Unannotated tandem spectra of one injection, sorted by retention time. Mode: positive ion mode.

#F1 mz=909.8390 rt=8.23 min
m/z (Th),Relative
151.1388,1.00
147.1199,0.41
615.4858,0.40
510.4124,0.35
281.1759,0.34
317.2390,0.31
594.3340,0.29
175.1080,0.27
634.5098,0.27
629.4789,0.24
656.4956,0.24
869.4935,0.21
614.4930,0.20
603.5287,0.19
613.4846,0.19
457.2267,0.19
293.0991,0.18
311.2313,0.18
612.4607,0.18
185.1331,0.16
335.2563,0.15
705.4890,0.15
500.3316,0.14
512.3217,0.14
559.4045,0.14
283.2354,0.14
752.5881,0.14
637.5149,0.13
830.4300,0.13
874.6385,0.12
797.6011,0.12
535.4230,0.11
633.5309,0.11
277.1569,0.11
277.2163,0.11
304.2343,0.11

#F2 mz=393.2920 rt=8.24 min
m/z (Th),Relative
209.0013,1.00
199.1501,0.74
269.1886,0.72
199.1106,0.64
197.1402,0.64
215.1716,0.57
145.1013,0.52
106.0787,0.45
216.1529,0.45
310.3420,0.42
253.1918,0.37
317.1302,0.36
375.3126,0.34
251.1376,0.32
251.1676,0.31
309.2163,0.31
361.1972,0.30
214.1652,0.28
229.1654,0.28
280.2351,0.27
253.2048,0.27
143.0840,0.26
219.2189,0.26
268.1896,0.26
149.1383,0.26
271.1783,0.26
207.1202,0.25
267.1795,0.24
95.0832,0.23
308.2002,0.23
336.2623,0.23
283.2326,0.22
377.3212,0.22
185.1447,0.22
105.0780,0.21
235.1476,0.20

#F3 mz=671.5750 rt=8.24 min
m/z (Th),Relative
627.2562,1.00
613.4720,0.86
328.2079,0.77
336.2374,0.70
399.2341,0.63
669.5858,0.60
281.1594,0.52
587.4042,0.46
641.5041,0.45
334.0781,0.43
267.0886,0.39
630.5418,0.39
322.1918,0.37
391.2696,0.37
258.1178,0.33
153.0239,0.32
161.0649,0.32
416.3067,0.32
174.1054,0.31
656.4545,0.31
631.5669,0.29
501.1919,0.28
653.4625,0.23
333.2431,0.23
415.2760,0.22
286.1001,0.21
585.4001,0.21
630.5635,0.20
554.3842,0.20
569.4438,0.20
633.4432,0.20
89.0619,0.18
431.2770,0.17
614.5038,0.17
633.4142,0.17

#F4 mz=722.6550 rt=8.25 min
m/z (Th),Relative
460.3887,1.00
460.3571,0.85
498.3760,0.56
442.3481,0.36
236.1514,0.29
458.3393,0.26
722.6498,0.22
685.4352,0.21
321.2406,0.19
579.4446,0.18
130.0746,0.18
377.3190,0.16
472.3488,0.16
480.3649,0.16
720.5673,0.16
346.1598,0.15
459.3596,0.15
690.4807,0.13
480.3339,0.12
274.1944,0.11
689.5451,0.11
376.3223,0.11
81.0703,0.10
649.4814,0.10
497.3487,0.10
413.2222,0.10
685.3326,0.10
684.4353,0.09
684.4938,0.09
480.3826,0.09
95.0826,0.08
352.3055,0.08
135.1211,0.08
173.0932,0.08
367.2884,0.07
445.3120,0.07

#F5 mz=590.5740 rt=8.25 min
m/z (Th),Relative
262.2529,1.00
550.3970,0.31
549.4100,0.25
263.2578,0.23
281.2733,0.22
327.3408,0.22
551.4240,0.20
552.3809,0.15
267.1790,0.14
437.2414,0.14
161.1356,0.12
93.0676,0.12
149.1354,0.11
551.3874,0.11
107.0879,0.10
280.2613,0.10
250.2576,0.10
280.2453,0.10
546.2490,0.09
334.2077,0.09
549.3812,0.09
499.4495,0.08
573.5544,0.08
537.4359,0.07
313.2811,0.07
517.4571,0.07
233.2160,0.07
573.4916,0.07
261.2284,0.07
155.0864,0.06
334.0601,0.06
301.2534,0.06
111.1180,0.06
306.2373,0.06
526.4880,0.06
292.2516,0.05

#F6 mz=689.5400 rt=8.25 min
m/z (Th),Relative
687.5121,1.00
641.5005,0.52
650.4318,0.47
537.3922,0.42
266.0747,0.41
642.5152,0.35
379.2388,0.34
353.2669,0.33
625.1763,0.31
687.5426,0.30
643.4894,0.30
352.2492,0.24
208.0847,0.24
467.4092,0.24
562.4014,0.24
674.4788,0.24
351.2423,0.23
544.8501,0.23
586.4358,0.21
239.1469,0.21
303.1783,0.21
187.1117,0.20
484.3683,0.20
653.4604,0.19
456.1851,0.18
642.5437,0.18
648.5546,0.18
283.2611,0.16
528.3632,0.16
647.2293,0.16
525.2417,0.15
603.3927,0.14
607.3906,0.14
672.4382,0.13

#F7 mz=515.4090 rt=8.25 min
m/z (Th),Relative
262.2526,1.00
515.4095,0.16
403.2407,0.11
280.2722,0.10
250.2524,0.10
363.1632,0.08
500.4914,0.07
119.0864,0.05
245.2248,0.05
193.0474,0.04
483.3957,0.04
460.3112,0.04
354.3714,0.04
307.1096,0.04
280.2973,0.04
426.2159,0.04
307.1258,0.03
94.0694,0.03
265.1041,0.03
363.2497,0.03
404.2388,0.03
483.3699,0.03
121.1015,0.03
352.3207,0.03
263.2534,0.02
161.1306,0.02
256.2586,0.02

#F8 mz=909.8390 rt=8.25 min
m/z (Th),Relative
613.4774,1.00
515.4051,0.87
127.0748,0.37
245.0969,0.35
500.3008,0.30
653.5052,0.29
597.4414,0.23
654.4629,0.21
893.7382,0.19
277.2115,0.19
547.4545,0.18
275.2057,0.14
133.1052,0.13
627.4911,0.13
780.5805,0.13
616.4932,0.13
339.2831,0.12
444.3746,0.12
673.4435,0.12
674.4749,0.12
874.6993,0.12
227.1757,0.11
335.2689,0.11
577.3412,0.11
629.4158,0.11
638.3650,0.11
834.5002,0.11
878.4751,0.11
293.1461,0.11
618.4998,0.11
629.4623,0.11
666.5953,0.11
890.7178,0.11
149.1336,0.10
279.2416,0.10
637.5131,0.10

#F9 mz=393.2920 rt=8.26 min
m/z (Th),Relative
268.1744,1.00
376.2860,0.97
159.1341,0.96
209.1295,0.58
251.1770,0.58
269.1924,0.50
213.1588,0.49
267.1689,0.39
254.8719,0.37
111.1207,0.35
173.1438,0.34
183.1107,0.32
291.2115,0.30
157.1001,0.29
181.0897,0.29
73.0313,0.27
227.1356,0.24
321.1016,0.24
270.1935,0.24
349.0907,0.23
377.3186,0.23
250.1738,0.22
353.3624,0.22
333.1996,0.21
142.0741,0.20
297.2147,0.19
324.2841,0.18
121.1029,0.18
163.1541,0.18
69.0734,0.17
352.3577,0.17
212.1583,0.17
173.0980,0.16
199.1522,0.16
213.1719,0.16
109.0726,0.15

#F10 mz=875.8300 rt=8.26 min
m/z (Th),Relative
595.4720,1.00
596.4777,0.65
521.4330,0.52
539.4412,0.31
522.4429,0.21
597.4852,0.17
593.4387,0.15
857.6851,0.15
857.9461,0.12
611.4790,0.12
557.4366,0.11
257.2268,0.11
123.1119,0.11
504.3945,0.10
173.1282,0.09
578.4454,0.09
501.4108,0.09
95.0843,0.09
149.1332,0.09
213.1676,0.08
163.1531,0.08
283.2473,0.07
754.6379,0.07
317.2410,0.07
329.2383,0.07
540.4561,0.07
199.1604,0.07
309.2244,0.07
339.2957,0.07
599.4959,0.07
189.1574,0.07
217.1962,0.07
410.3097,0.06
239.1724,0.06
610.5421,0.06
227.1836,0.06

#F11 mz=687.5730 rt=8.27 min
m/z (Th),Relative
641.5141,1.00
351.2504,0.18

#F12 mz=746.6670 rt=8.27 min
m/z (Th),Relative
498.3772,1.00
484.3708,0.71
499.3814,0.29
480.3702,0.22
416.2228,0.21
746.6611,0.20
485.3711,0.20
236.1517,0.19
658.5168,0.19
486.3644,0.16
496.3651,0.15
466.3550,0.14
144.1040,0.11
458.3162,0.11
707.3973,0.08
472.3747,0.08
468.3558,0.07
184.0675,0.06
469.3704,0.06
730.5676,0.06
296.1180,0.06
604.3084,0.05
383.2604,0.05
467.3725,0.05
482.3765,0.05
496.3414,0.05
273.1290,0.04
499.3526,0.04
485.3916,0.04
614.4648,0.04
499.4095,0.04
124.9987,0.04
377.3144,0.04
561.4534,0.04

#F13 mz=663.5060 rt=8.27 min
m/z (Th),Relative
607.3872,1.00
663.5086,0.96
551.3267,0.72
615.4918,0.57
608.4066,0.28
582.4576,0.24
645.4533,0.24
616.4905,0.22
552.3115,0.21
351.1940,0.20
615.5156,0.20
648.5948,0.20
495.2603,0.19
552.3355,0.19
609.3972,0.18
607.4180,0.15
625.4383,0.14
615.4605,0.11
584.4870,0.10
608.3677,0.10
623.4303,0.09
369.3355,0.08
352.2468,0.07
647.4615,0.07
553.3553,0.07
607.8430,0.07
337.2774,0.06
352.2655,0.06
517.3981,0.06
389.2088,0.06
623.3909,0.05
297.1182,0.05
565.3869,0.05
618.4951,0.05
408.2743,0.05
645.4875,0.05

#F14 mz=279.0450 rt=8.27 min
m/z (Th),Relative
201.0481,1.00
201.0325,0.54
235.1373,0.27
169.1068,0.12
120.0970,0.10
181.1212,0.09
155.0836,0.09
165.0723,0.09
159.1203,0.08
183.0753,0.08
138.0892,0.06
251.1817,0.06
178.1268,0.05
220.1792,0.05
236.1447,0.05
202.0493,0.05
233.1293,0.05
239.1850,0.05
174.0410,0.05
145.0937,0.05
193.1051,0.05
157.1010,0.04
195.0815,0.04
147.1183,0.04

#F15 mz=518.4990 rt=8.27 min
m/z (Th),Relative
262.2530,1.00
280.2614,0.19
263.2632,0.14
263.2497,0.11
456.1903,0.10
518.4999,0.09
251.2554,0.08
94.0714,0.05
256.2694,0.05
500.4760,0.05
250.2576,0.04
281.2634,0.04
365.0686,0.03
256.2556,0.02
440.1706,0.02
105.0668,0.02
313.2527,0.02
501.4863,0.02
281.2815,0.02
263.2304,0.02
133.1059,0.02

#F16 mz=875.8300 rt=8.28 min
m/z (Th),Relative
595.4771,1.00
596.4781,0.38
522.4453,0.18
508.3881,0.17
593.4606,0.17
521.4411,0.16
337.2705,0.15
577.4642,0.13
767.5888,0.13
539.4513,0.13
409.3441,0.11
338.2613,0.11
503.4243,0.11
581.4574,0.10
355.2582,0.10
521.4178,0.10
597.4714,0.10
121.0980,0.10
255.2040,0.10
599.4951,0.09
511.4537,0.08
161.0919,0.08
397.3074,0.08
441.3082,0.07
261.2181,0.07
349.0770,0.07
519.3839,0.07
540.4202,0.07
199.1475,0.07
612.4564,0.07
243.2176,0.07
859.6849,0.07
655.5186,0.07
323.2478,0.06
493.3976,0.06
749.5810,0.06

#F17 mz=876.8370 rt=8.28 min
m/z (Th),Relative
595.4772,1.00
596.4767,0.42
521.4381,0.31
522.4445,0.27
597.4885,0.25
750.6065,0.20
577.4700,0.15
403.3553,0.13
409.3462,0.13
256.2237,0.13
386.0921,0.12
539.4429,0.12
407.3242,0.12
859.6993,0.12
356.2999,0.12
395.2800,0.11
820.7226,0.11
141.0725,0.11
203.1423,0.10
119.0900,0.10
594.4602,0.10
437.3355,0.10
245.2000,0.10
613.4898,0.10
639.5085,0.10
256.1777,0.09
375.2544,0.09
511.4015,0.09
451.3564,0.09
425.3461,0.09
447.3415,0.09
766.6148,0.09
341.2528,0.09
519.4073,0.09
274.2584,0.08
261.2229,0.08

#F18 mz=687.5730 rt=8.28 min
m/z (Th),Relative
641.5101,1.00
351.2510,0.87
642.5163,0.66
579.4997,0.56
668.5491,0.42
685.6415,0.39
672.4984,0.37
305.1989,0.33
95.0459,0.26

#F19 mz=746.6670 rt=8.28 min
m/z (Th),Relative
484.3602,1.00
498.3734,0.75
498.3925,0.61
480.3743,0.45
466.3721,0.40
466.3437,0.27
462.3264,0.17
368.2135,0.15
485.3797,0.14
184.0779,0.13
467.3561,0.10
746.6606,0.09
144.1008,0.09
548.4291,0.08
481.3640,0.08
409.3588,0.07
499.3715,0.07
658.4903,0.07
499.3974,0.07
264.2430,0.07
486.3899,0.07
276.2680,0.06
604.5303,0.06
237.1624,0.06
126.0919,0.06
378.2654,0.05
398.3152,0.05
485.3513,0.05

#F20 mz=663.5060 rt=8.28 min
m/z (Th),Relative
607.3931,1.00
551.3322,0.58
615.4896,0.43
663.5133,0.39
608.4087,0.29
552.3291,0.26
616.4983,0.20
553.3329,0.19
582.4545,0.13
552.4076,0.10
647.4545,0.09
254.2827,0.08
287.0974,0.07
645.4473,0.07
609.3765,0.06
283.2600,0.05
647.4802,0.05
154.0796,0.05
339.3799,0.05
286.1188,0.05
538.3370,0.04
551.3848,0.04
210.0924,0.04
496.2769,0.04
339.1499,0.04
180.0884,0.03
197.0860,0.03
439.2010,0.03
439.2525,0.03
616.5239,0.03
387.2336,0.03
330.1611,0.03
500.4241,0.03
213.1285,0.03
523.3555,0.03
593.4294,0.03

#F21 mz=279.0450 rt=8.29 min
m/z (Th),Relative
201.0459,1.00
199.1395,0.15
252.1851,0.14
201.0585,0.13
213.1640,0.12
155.0898,0.12
156.0890,0.11
79.0528,0.10
161.1331,0.10
197.1324,0.07
267.1764,0.06
264.1714,0.06
145.1040,0.06
173.0449,0.06
201.1517,0.06
181.0989,0.05
171.1188,0.05
250.1721,0.05
185.1377,0.04
186.1375,0.04
195.0628,0.04
142.0767,0.04
236.1581,0.04
119.0872,0.04
157.1028,0.04
251.1730,0.04
263.1788,0.04

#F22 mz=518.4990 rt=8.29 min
m/z (Th),Relative
262.2520,1.00
518.4954,0.13
250.2590,0.13
263.2570,0.11
280.2680,0.10
263.2411,0.07
109.1005,0.05
500.4804,0.04
264.2590,0.04
121.1045,0.04
281.2632,0.03
425.3510,0.03
94.0699,0.03
328.1935,0.03
239.1951,0.02
276.1273,0.02
476.3097,0.02

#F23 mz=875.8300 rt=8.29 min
m/z (Th),Relative
595.4715,1.00
596.4761,0.41
521.4363,0.32
206.1930,0.26
503.4181,0.21
522.4424,0.17
597.4775,0.12
436.3526,0.11
337.2637,0.10
495.3428,0.10
539.4551,0.10
540.4612,0.09
149.1319,0.09
765.6051,0.09
325.2484,0.08
778.6155,0.08
819.6932,0.08
503.4372,0.08
295.2469,0.08
611.4653,0.08
598.4700,0.08
137.1364,0.08
522.4185,0.07
613.4744,0.07
497.3529,0.07
95.0848,0.07
707.5162,0.07
245.2268,0.07
219.2073,0.07
435.3484,0.06
337.2852,0.06
349.2578,0.06
577.4476,0.06
751.6140,0.06
299.1960,0.06
351.2788,0.06

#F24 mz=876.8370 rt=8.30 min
m/z (Th),Relative
595.4664,1.00
596.4764,0.38
539.4440,0.32
540.4478,0.28
337.2625,0.20
859.7177,0.17
522.4411,0.16
651.5047,0.13
521.4202,0.13
467.3849,0.13
858.6901,0.11
521.4397,0.11
577.4581,0.11
451.3669,0.11
503.4272,0.11
519.4159,0.11
251.1739,0.10
696.5098,0.10
393.3054,0.09
202.1372,0.09
710.5626,0.09
244.2124,0.08
807.5688,0.08
407.3371,0.08
452.3586,0.08
611.4688,0.08
581.4553,0.08
559.4626,0.08
245.1875,0.08
477.3915,0.08
597.4750,0.08
465.3680,0.07
487.3896,0.07
169.1015,0.07
355.2603,0.07
557.4572,0.07

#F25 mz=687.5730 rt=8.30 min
m/z (Th),Relative
351.2523,1.00
641.5150,0.51
339.1625,0.16
352.2573,0.12

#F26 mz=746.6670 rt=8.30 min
m/z (Th),Relative
498.3813,1.00
484.3666,0.93
480.3659,0.40
466.3574,0.35
236.1471,0.30
498.3611,0.28
718.4741,0.16
659.5100,0.16
144.1028,0.16
485.3553,0.15
415.2350,0.14
481.3792,0.14
486.3574,0.13
709.4257,0.13
657.3339,0.12
466.3356,0.11
102.1290,0.11
472.3553,0.10
184.0761,0.09
467.3432,0.09
706.5065,0.09
690.4431,0.08
721.5089,0.08
162.1110,0.08
641.4940,0.08
689.4865,0.07
589.4528,0.07
403.2330,0.07
486.3831,0.07
499.4096,0.07
552.3702,0.07
576.4996,0.07
184.0657,0.06
604.5245,0.06
715.6742,0.06
728.6675,0.06

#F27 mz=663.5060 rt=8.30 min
m/z (Th),Relative
551.3245,1.00
607.3941,0.83
663.5156,0.50
495.2662,0.39
608.3853,0.33
609.3890,0.23
553.3524,0.22
615.4931,0.20
647.4573,0.17
613.5139,0.16
351.2434,0.15
552.3280,0.14
259.0973,0.12
386.2705,0.10
616.5084,0.09
272.1328,0.09
407.2701,0.09
324.2509,0.08
608.3607,0.07
595.5150,0.07
385.0862,0.06
280.2738,0.06
351.2006,0.06
623.4235,0.06
633.4174,0.05
552.3486,0.05
624.3880,0.05
645.4474,0.05
639.4471,0.05
615.5387,0.05
497.2720,0.05
649.3634,0.05
449.3284,0.04
338.2782,0.04
365.2721,0.04
583.4586,0.04

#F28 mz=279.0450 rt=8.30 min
m/z (Th),Relative
201.0472,1.00
222.1344,0.50
115.9817,0.31
254.2046,0.18
147.1201,0.15
153.0725,0.11
239.1880,0.10
155.0833,0.10
215.0778,0.10
247.2336,0.09
121.1010,0.08
213.1656,0.08
185.1322,0.08
223.1463,0.07
197.1366,0.06
254.1663,0.06
237.1565,0.06
96.0839,0.06
236.1614,0.06
171.1262,0.05
175.1504,0.05
225.1661,0.05
172.0872,0.05
221.1283,0.05
143.0858,0.05
138.1227,0.05
182.0706,0.05

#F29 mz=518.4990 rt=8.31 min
m/z (Th),Relative
262.2509,1.00
518.4944,0.23
280.2641,0.22
263.2561,0.21
250.2586,0.15
256.2639,0.07
500.4874,0.06
245.2249,0.05
264.2703,0.03
501.4918,0.03
104.1124,0.03
308.1054,0.03
479.3565,0.03
102.1262,0.03
193.1964,0.03
294.2900,0.03
254.2418,0.03
95.0834,0.03
67.0555,0.02
240.1016,0.02
246.2233,0.02
379.1298,0.02
444.4880,0.02
125.1345,0.02
262.3267,0.02
219.2075,0.02

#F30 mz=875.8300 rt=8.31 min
m/z (Th),Relative
595.4678,1.00
596.4886,0.55
521.4369,0.40
522.4381,0.36
411.3445,0.25
597.4791,0.25
596.4573,0.25
539.4550,0.23
241.1943,0.19
423.3402,0.19
299.2362,0.19
555.4508,0.18
578.4568,0.17
763.5918,0.16
461.3643,0.15
745.6196,0.15
339.2873,0.15
558.4573,0.15
764.6083,0.14
501.3882,0.14
544.3787,0.14
779.6259,0.14
105.0710,0.13
423.3698,0.13
227.1814,0.13
427.3160,0.13
501.4078,0.13
504.4247,0.12
570.2580,0.12
225.1638,0.12
327.2377,0.12
585.4947,0.12
613.4860,0.12
449.3620,0.12
599.4523,0.12
595.5077,0.11

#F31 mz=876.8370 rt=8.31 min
m/z (Th),Relative
595.4677,1.00
596.4788,0.45
212.1489,0.25
522.4381,0.25
521.4417,0.24
597.4680,0.20
593.4533,0.14
185.1389,0.14
777.6179,0.13
577.4622,0.12
201.1667,0.12
524.3840,0.12
599.4778,0.12
834.7072,0.10
151.1443,0.10
539.4499,0.10
135.1143,0.09
259.2425,0.09
341.2880,0.09
337.2617,0.09
539.4187,0.09
339.3077,0.09
353.2429,0.09
338.2833,0.08
397.3436,0.08
261.2228,0.08
277.2015,0.08
251.1876,0.08
207.2134,0.08
283.2380,0.08
359.2890,0.08
413.3364,0.08
660.5612,0.08
511.3818,0.08
382.2848,0.08
495.4114,0.08

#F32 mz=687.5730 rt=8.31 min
m/z (Th),Relative
351.2605,1.00
641.5236,0.86
407.2764,0.47
351.2427,0.46
473.3754,0.46
642.5126,0.36
349.2279,0.23
229.0533,0.22
408.2804,0.20

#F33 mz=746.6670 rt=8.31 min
m/z (Th),Relative
498.3831,1.00
184.0740,0.58
484.3703,0.50
484.3442,0.37
746.6714,0.34
480.3637,0.31
467.3557,0.26
499.3800,0.24
658.5218,0.18
485.3634,0.17
236.1599,0.13
466.3570,0.13
744.5668,0.11
622.4850,0.10
332.1452,0.09
256.2113,0.09
624.4819,0.09
486.3816,0.08
658.4851,0.08
96.0844,0.08
481.3532,0.08
309.2791,0.07
109.1038,0.07
485.3960,0.07
547.4091,0.07
671.5633,0.07
463.3382,0.06
576.5163,0.06
693.1081,0.06
263.2478,0.06
403.2821,0.06
658.5559,0.06
312.1703,0.05
412.2163,0.05
427.3246,0.05
578.5219,0.05

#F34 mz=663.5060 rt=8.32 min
m/z (Th),Relative
607.3909,1.00
551.3289,0.47
552.3284,0.26
608.3894,0.25
615.4888,0.15
609.4045,0.12
485.3920,0.10
647.4641,0.09
553.3349,0.09
610.4048,0.08
342.1657,0.08
616.5073,0.08
648.6262,0.07
648.4851,0.06
601.5113,0.05
495.2870,0.04
537.3712,0.04
625.5107,0.04
583.4617,0.04
351.2050,0.04
368.2967,0.04
552.3613,0.04
203.0911,0.04
290.1082,0.04
661.9807,0.04
187.0670,0.03
311.2043,0.03
647.5961,0.03
283.1193,0.03
291.3083,0.03
647.4848,0.03
474.9578,0.03
280.2554,0.03
389.2016,0.03
518.2799,0.03
531.4141,0.03

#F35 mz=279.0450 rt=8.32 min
m/z (Th),Relative
201.0474,1.00
119.0918,0.36
209.1325,0.15
263.1591,0.15
185.1323,0.14
129.0771,0.13
233.1250,0.13
211.1399,0.12
202.0543,0.12
223.1389,0.10
95.0872,0.10
173.0528,0.10
193.1125,0.09
255.1712,0.09
265.1880,0.09
199.1424,0.08
261.1517,0.08
141.0679,0.07
169.1032,0.07
235.1382,0.06
249.1709,0.06
266.0928,0.06
131.0920,0.06
183.1166,0.06
249.1572,0.06
133.0751,0.05
133.1003,0.05
236.1491,0.05

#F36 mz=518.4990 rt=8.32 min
m/z (Th),Relative
262.2519,1.00
280.2609,0.20
262.2282,0.11
264.2765,0.07
281.2643,0.07
518.4917,0.06
150.1245,0.05
135.1149,0.05
282.0491,0.04
219.0186,0.04
280.2465,0.04
250.2493,0.04
283.0584,0.03
263.2513,0.03
256.2610,0.03
500.4909,0.03
174.0871,0.03
451.3787,0.03
456.9835,0.03
398.1373,0.02
245.1083,0.02
398.8889,0.02

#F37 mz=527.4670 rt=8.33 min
m/z (Th),Relative
160.0752,1.00
510.4297,0.17
161.0781,0.10
511.4286,0.06
369.3735,0.02

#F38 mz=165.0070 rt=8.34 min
m/z (Th),Relative
141.0647,1.00
153.0719,0.82
83.0631,0.49
127.0490,0.26
152.0687,0.26
145.0642,0.22
154.0733,0.21
148.0845,0.18
123.0744,0.16

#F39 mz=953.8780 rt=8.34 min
m/z (Th),Relative
951.7342,1.00
336.2505,0.67
934.7450,0.54
922.7089,0.51
671.4574,0.50
528.3679,0.49
917.5812,0.48
481.2440,0.39
339.2897,0.30
673.4858,0.27
284.2709,0.26
356.1844,0.26
516.3738,0.25
337.2795,0.23
562.2043,0.23
672.4841,0.23
951.6924,0.23
583.0002,0.22
601.5390,0.22
623.4948,0.22
417.4246,0.22
673.4647,0.21
671.4827,0.21
283.2549,0.19
293.1461,0.19
320.2232,0.19
812.5864,0.19
863.8060,0.19

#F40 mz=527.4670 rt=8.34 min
m/z (Th),Relative
160.0757,1.00
510.4341,0.17
161.0794,0.09
511.4348,0.07

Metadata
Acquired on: Xevo TQ MS
Study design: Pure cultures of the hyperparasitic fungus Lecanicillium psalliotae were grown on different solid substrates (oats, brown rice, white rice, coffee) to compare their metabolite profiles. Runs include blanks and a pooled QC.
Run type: blank
Project: L psaliote H35 pure compared on three substrates
Accession: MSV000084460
